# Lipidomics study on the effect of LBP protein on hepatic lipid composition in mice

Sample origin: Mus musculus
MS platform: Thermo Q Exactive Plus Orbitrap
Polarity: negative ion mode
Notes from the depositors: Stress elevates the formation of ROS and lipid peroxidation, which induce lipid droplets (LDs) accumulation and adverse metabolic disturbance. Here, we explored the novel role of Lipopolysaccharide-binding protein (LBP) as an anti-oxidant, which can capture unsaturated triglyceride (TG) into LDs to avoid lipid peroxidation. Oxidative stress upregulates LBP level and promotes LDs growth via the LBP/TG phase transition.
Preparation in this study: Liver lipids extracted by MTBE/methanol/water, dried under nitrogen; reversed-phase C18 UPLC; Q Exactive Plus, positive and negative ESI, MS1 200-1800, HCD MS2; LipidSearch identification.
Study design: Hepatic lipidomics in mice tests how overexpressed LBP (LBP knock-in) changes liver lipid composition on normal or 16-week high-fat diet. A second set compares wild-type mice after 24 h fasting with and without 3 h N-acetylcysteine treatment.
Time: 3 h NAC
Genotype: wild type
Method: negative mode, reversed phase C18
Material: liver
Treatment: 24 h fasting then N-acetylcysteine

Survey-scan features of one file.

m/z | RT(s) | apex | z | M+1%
828.5733 | 627 | 3.3e5 | 1 | 37
729.5128 | 627 | 3.1e5 | - | -
925.6002 | 627 | 1.9e5 | - | -
899.5834 | 627 | 1.5e5 | - | -
705.5142 | 627 | 9.7e4 | - | -
696.5385 | 627 | 9.1e4 | - | -
610.5424 | 628 | 5.5e5 | 1 | 44
862.6077 | 628 | 3.8e5 | 1 | 47
618.5239 | 628 | 1.9e5 | - | -
283.2642 | 628 | 1.3e5 | - | -
878.5159 | 628 | 1.2e5 | - | -
887.5575 | 628 | 9.8e4 | - | -
207.6534 | 628 | 7.5e4 | - | -
613.5167 | 629 | 7.6e5 | - | -
664.5140 | 629 | 6.9e5 | 1 | 29
796.5853 | 629 | 4.0e5 | 1 | 39
710.5037 | 629 | 2.6e5 | - | -
1295.0710 | 629 | 1.9e5 | - | -
728.5183 | 629 | 1.2e5 | - | -
741.5267 | 629 | 1.1e5 | - | -
257.9388 | 629 | 1.1e5 | - | -
902.5139 | 629 | 7.5e4 | - | -
1234.7394 | 629 | 7.4e4 | - | -
866.6284 | 631 | 8.0e5 | 1 | 67
827.5649 | 631 | 4.6e5 | - | -
865.5788 | 631 | 2.7e5 | 1 | 65
755.5287 | 631 | 2.5e5 | - | -
848.5432 | 631 | 1.9e5 | - | -
922.5815 | 631 | 1.9e5 | - | -
1538.1480 | 631 | 1.3e5 | - | -
201.1127 | 631 | 1.1e5 | - | -
572.4821 | 631 | 9.4e4 | - | -
749.5322 | 631 | 6.3e4 | - | -
814.5972 | 632 | 4.7e5 | 1 | 36
714.5092 | 632 | 4.2e5 | - | -
851.5642 | 632 | 4.1e5 | 1 | 71
898.5800 | 632 | 3.1e5 | - | -
844.5502 | 632 | 2.5e5 | 1 | 61
839.5627 | 632 | 1.8e5 | - | -
311.2227 | 632 | 1.1e5 | - | -
